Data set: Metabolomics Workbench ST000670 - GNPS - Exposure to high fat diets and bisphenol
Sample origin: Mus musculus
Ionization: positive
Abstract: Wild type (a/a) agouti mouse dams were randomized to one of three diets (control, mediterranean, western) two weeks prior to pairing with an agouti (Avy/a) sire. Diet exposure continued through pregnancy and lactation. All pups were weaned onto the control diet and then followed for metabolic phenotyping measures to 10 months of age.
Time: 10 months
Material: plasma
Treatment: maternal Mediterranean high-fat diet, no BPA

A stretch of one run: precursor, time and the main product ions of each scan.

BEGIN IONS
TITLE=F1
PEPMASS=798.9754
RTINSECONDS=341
124.9992 1
184.0733 71
391.2835 1
494.3294 1
780.5538 100
END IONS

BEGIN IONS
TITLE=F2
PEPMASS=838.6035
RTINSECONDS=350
184.0728 18
653.5452 1
759.5647 14
780.5548 100
830.5710 14
838.6053 27
END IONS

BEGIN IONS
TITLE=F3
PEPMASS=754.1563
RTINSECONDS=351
124.9999 1
184.0726 66
699.5787 9
717.5894 100
725.5538 1
END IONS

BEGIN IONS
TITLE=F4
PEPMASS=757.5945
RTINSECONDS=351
86.0976 2
124.9997 4
184.0732 100
185.0762 30
754.5350 2
755.1319 9
END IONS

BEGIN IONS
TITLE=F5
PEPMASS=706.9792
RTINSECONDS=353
124.9996 4
184.0737 100
185.0764 15
186.0777 11
187.0804 2
502.4976 1
685.5662 2
688.5770 1
703.5740 6
END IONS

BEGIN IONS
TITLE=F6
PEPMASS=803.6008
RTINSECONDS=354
124.9986 1
184.0729 49
219.1764 2
220.1776 2
603.5399 1
620.4767 3
725.5575 2
744.4719 1
756.5519 2
768.5540 6
778.5345 3
781.5762 1
782.5748 3
783.5759 3
785.5799 9
792.5548 100
793.5662 1
803.6052 66
END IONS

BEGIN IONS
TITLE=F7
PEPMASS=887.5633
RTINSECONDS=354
124.9999 3
184.0736 64
269.2260 1
341.3045 9
502.3297 1
520.3413 2
526.3247 1
627.5358 100
806.5715 59
887.5660 18
END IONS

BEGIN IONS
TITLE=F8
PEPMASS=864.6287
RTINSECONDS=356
184.0730 11
604.5375 2
806.5710 100
864.6231 16
END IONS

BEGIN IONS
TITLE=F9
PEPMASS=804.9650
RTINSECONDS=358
146.9811 7
184.0729 100
185.0763 5
599.5032 11
621.4850 55
622.4885 17
745.4766 48
746.4813 20
782.5705 16
783.5743 11
784.5756 12
785.5809 7
801.9736 4
END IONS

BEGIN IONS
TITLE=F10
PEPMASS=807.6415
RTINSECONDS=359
86.0973 2
124.9998 5
184.0733 100
184.9606 3
185.0761 29
521.3433 2
804.9874 13
END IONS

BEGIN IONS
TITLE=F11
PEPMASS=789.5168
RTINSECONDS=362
124.9997 5
184.0732 98
184.9600 1
185.0761 2
361.2754 3
362.2777 3
478.3279 1
479.3318 1
500.3153 2
502.3301 7
503.3353 3
520.3372 5
574.4982 2
599.5029 4
600.5107 5
603.5402 2
604.5396 7
606.5105 2
647.5026 6
648.5072 93
725.5628 1
729.5184 4
729.5534 2
730.5080 5
731.5370 1
751.5701 3
780.0623 2
782.5693 100
END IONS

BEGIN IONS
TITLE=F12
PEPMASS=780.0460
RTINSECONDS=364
124.9988 2
146.9812 2
184.0731 100
185.0754 4
574.4891 3
595.4677 3
596.4741 14
597.4760 6
639.5291 2
719.4600 1
720.4662 11
721.4694 6
730.5912 51
778.0540 2
778.5384 1
END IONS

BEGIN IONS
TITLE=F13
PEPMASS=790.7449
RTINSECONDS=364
184.0727 42
369.3516 100
386.3794 2
404.3890 31
595.4702 2
596.4744 4
597.4776 2
604.5310 2
607.4688 11
649.5142 9
719.4662 1
720.4649 4
721.4656 2
731.4622 12
732.5538 19
751.5676 3
752.5734 3
756.5537 1
778.5320 5
779.5398 16
779.6115 2
780.5507 85
782.5649 1
END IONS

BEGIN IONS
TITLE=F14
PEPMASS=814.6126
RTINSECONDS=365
125.0000 1
184.0735 52
502.3296 2
603.5381 1
623.4918 1
629.5420 2
673.5191 2
756.5553 100
806.5705 46
END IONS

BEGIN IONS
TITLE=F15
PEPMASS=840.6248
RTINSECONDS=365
184.0727 16
657.4839 1
756.5560 9
781.4830 2
782.5705 100
814.5676 7
840.6138 37
END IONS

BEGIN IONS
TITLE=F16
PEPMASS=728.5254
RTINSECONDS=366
146.9820 1
184.0728 44
185.0761 2
523.4685 2
545.4523 2
545.5107 1
669.4494 4
669.5059 4
706.5374 100
706.5929 24
728.5201 27
END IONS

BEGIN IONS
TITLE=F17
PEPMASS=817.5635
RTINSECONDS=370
184.0732 33
478.3262 1
550.3273 1
623.5070 1
645.4857 5
769.4783 6
770.4822 1
806.5688 100
807.5725 10
808.5794 3
809.5785 2
810.5929 1
END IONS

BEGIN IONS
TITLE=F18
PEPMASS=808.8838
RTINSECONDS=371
86.0974 2
124.9997 6
184.0731 100
184.9605 4
185.0758 40
186.0777 21
497.3427 1
805.9892 13
END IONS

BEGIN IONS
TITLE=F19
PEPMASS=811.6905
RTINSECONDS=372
124.9991 3
184.0731 100
185.0762 36
186.0775 25
187.0798 5
782.5684 6
806.5692 5
808.5762 59
809.5792 5
END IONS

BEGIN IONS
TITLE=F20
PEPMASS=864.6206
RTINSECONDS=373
184.0724 17
185.0753 1
186.0771 1
782.5713 1
806.5693 100
810.5859 1
811.5902 48
864.6215 21
END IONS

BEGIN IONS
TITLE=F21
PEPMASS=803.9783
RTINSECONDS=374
124.9998 6
166.0627 1
184.0727 100
184.9588 2
185.0749 3
185.1659 1
313.2741 1
478.3298 3
496.3372 4
526.3271 3
599.4933 1
621.4827 12
745.4741 12
758.5694 9
759.5735 2
782.5672 80
783.5707 28
784.5739 12
END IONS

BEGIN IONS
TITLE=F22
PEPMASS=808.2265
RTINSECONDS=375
124.9992 2
184.0730 100
185.0759 13
186.0773 3
805.9869 3
806.5682 19
END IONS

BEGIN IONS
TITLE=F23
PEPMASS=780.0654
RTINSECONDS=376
184.0723 49
185.0758 14
186.0767 8
597.4814 2
721.4791 3
758.5675 22
759.5710 33
760.5724 19
761.5777 100
END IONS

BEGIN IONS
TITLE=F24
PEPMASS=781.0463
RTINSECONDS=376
124.9996 2
146.9798 2
184.0730 85
185.0757 10
186.0788 3
465.2393 1
497.3568 1
575.5064 5
597.4864 14
598.4850 3
621.4807 4
721.4731 13
722.4883 4
745.4689 1
756.1600 2
758.5694 58
759.1475 2
759.5690 100
760.5749 52
761.5773 75
761.6342 2
762.5720 4
778.0403 1
END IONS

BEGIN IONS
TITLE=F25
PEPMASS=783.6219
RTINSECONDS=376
86.0974 3
124.9995 8
184.0724 100
184.8502 3
184.8629 3
184.9595 6
185.0747 31
496.3371 3
497.3408 3
527.3301 2
600.5039 1
781.0635 17
END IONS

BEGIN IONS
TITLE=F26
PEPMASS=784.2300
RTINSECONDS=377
86.0975 2
124.9995 4
184.0728 100
185.0757 28
186.0771 8
781.0657 1
782.0576 4
END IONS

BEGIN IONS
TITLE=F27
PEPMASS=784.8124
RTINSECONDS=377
86.0971 2
124.9995 4
184.0729 100
185.0758 41
186.0775 18
782.0646 8
END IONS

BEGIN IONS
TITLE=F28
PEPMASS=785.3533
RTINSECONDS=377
124.9991 3
184.0733 100
185.0760 31
186.0773 18
783.0593 3
END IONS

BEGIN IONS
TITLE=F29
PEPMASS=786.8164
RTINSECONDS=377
184.0728 100
185.0755 38
186.0770 34
187.0801 6
784.0483 2
784.5733 21
END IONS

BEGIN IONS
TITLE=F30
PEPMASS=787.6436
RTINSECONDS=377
184.0719 100
185.0759 39
186.0759 38
187.0800 11
188.0826 3
758.5656 18
782.5679 22
784.0654 3
784.5634 7
784.5824 4
785.5771 62
785.6232 4
END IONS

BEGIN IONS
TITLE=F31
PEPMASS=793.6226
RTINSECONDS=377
125.0000 1
184.0722 100
185.0763 10
186.0787 2
478.3203 1
621.4887 3
622.4868 1
623.5030 6
624.5029 2
745.4824 2
746.4789 1
758.5674 21
759.4489 1
759.5670 16
759.5950 1
760.5743 2
761.5818 2
780.5540 1
782.5681 27
783.5688 27
784.5120 1
784.5730 23
785.5782 16
785.6068 3
786.5773 29
787.5841 20
787.6342 1
END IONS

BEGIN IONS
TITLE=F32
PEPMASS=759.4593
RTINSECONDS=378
86.0981 4
125.0002 9
166.0627 1
184.0733 100
184.8511 3
184.8640 4
184.9604 8
185.0757 34
185.7915 1
186.1153 2
186.8786 2
188.2095 1
496.3396 3
497.3441 4
503.3318 2
576.5068 2
757.1434 18
END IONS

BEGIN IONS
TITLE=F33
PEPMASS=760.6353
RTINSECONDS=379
86.0974 2
124.9999 4
184.0735 100
185.0764 43
186.0781 20
497.3448 1
758.1428 9
END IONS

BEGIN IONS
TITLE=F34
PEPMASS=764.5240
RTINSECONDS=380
184.0733 1
579.5352 18
623.5050 100
762.5819 11
764.5264 78
END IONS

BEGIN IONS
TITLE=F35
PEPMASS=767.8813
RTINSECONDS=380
184.0727 11
327.2897 1
579.5352 100
623.5033 7
626.5153 1
751.5486 6
758.5705 32
759.5733 35
760.5757 6
764.5259 4
END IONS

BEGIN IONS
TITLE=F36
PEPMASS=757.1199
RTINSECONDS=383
86.0979 1
124.9992 2
184.0723 100
185.0763 4
327.2887 2
496.3483 2
579.5339 98
610.5376 1
751.5316 2
751.5715 2
755.1126 1
END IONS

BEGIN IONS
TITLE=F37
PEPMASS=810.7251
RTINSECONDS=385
124.9995 3
184.0734 100
185.0764 36
186.0777 13
807.9948 8
808.5842 3
END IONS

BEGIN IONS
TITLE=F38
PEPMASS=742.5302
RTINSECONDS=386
184.0731 4
203.1793 1
313.2742 17
314.2772 5
315.2804 3
599.5044 85
600.5076 13
601.5105 98
740.5231 21
742.5310 100
END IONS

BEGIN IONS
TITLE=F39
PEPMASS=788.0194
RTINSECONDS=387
124.9997 4
184.0736 100
185.0764 25
186.0775 18
187.0804 3
784.5847 26
785.0741 2
END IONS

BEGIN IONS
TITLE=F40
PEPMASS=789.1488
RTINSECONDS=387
184.0735 32
185.0760 11
186.0781 10
187.0804 2
787.5981 100
END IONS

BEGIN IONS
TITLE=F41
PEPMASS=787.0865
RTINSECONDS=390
86.0971 1
124.9997 3
184.0740 100
185.0769 24
186.0784 11
782.5706 11
784.0739 2
END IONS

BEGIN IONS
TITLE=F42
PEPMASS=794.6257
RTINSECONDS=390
125.0005 3
184.0737 83
185.0767 20
186.0777 10
339.2923 2
579.5351 5
605.5516 10
625.5189 12
647.5021 1
653.5490 6
735.4902 1
758.5724 4
780.5532 6
781.5535 1
782.5730 6
784.5876 19
785.5911 29
786.5944 100
787.5975 80
788.6013 1
792.0544 1
END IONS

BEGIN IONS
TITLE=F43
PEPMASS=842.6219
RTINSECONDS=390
184.0732 28
635.5015 1
659.5007 1
759.4919 1
759.5748 2
784.5878 100
785.5886 4
786.5924 2
794.5920 3
806.5717 1
808.5914 2
809.5916 4
810.5934 4
811.5914 1
818.6041 24
834.6063 4
835.6080 4
842.6312 65
END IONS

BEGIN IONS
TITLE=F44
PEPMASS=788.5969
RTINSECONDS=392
124.9995 1
184.0731 28
185.0757 9
186.0771 5
187.0802 1
785.5873 16
786.0771 1
788.5993 100
END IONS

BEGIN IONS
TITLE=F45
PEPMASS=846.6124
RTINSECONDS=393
124.9998 1
184.0725 29
759.5706 2
787.4651 4
809.5821 1
820.5847 64
830.5648 1
831.5632 1
832.5753 1
846.6000 100
END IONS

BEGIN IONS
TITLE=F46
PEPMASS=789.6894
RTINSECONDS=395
124.9992 1
184.0733 48
185.0758 2
186.0773 3
187.0815 1
649.5231 3
730.4882 3
772.5848 100
784.5859 1
END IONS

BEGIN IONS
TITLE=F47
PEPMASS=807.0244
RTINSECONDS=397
124.9991 2
184.0732 100
185.0761 2
623.5020 5
624.5032 1
747.4910 4
748.4918 2
773.5891 8
784.5872 6
785.5920 5
786.5895 3
789.6223 1
END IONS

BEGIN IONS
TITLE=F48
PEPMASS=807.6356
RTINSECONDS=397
124.9996 1
184.0733 49
185.0753 1
624.5020 1
748.4971 1
784.5842 1
789.6226 1
805.0516 1
805.9977 1
807.6270 100
END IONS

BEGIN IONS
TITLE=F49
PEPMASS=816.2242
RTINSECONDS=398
184.0732 37
185.0759 7
186.0791 4
675.5327 2
758.5664 3
806.5731 3
808.5781 9
812.6055 100
813.6086 9
END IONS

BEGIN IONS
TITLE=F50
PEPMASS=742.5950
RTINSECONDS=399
184.0734 100
502.3298 3
601.5192 66
740.1950 3
END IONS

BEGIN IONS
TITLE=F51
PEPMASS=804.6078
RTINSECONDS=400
124.9993 1
184.0727 44
185.0744 1
482.3631 1
621.4832 4
624.5571 1
626.5189 1
627.5261 3
663.5331 1
745.4752 4
758.5687 1
768.5877 34
769.5936 1
782.5732 2
783.5734 2
784.5821 4
786.6110 1
802.0329 1
804.6041 100
END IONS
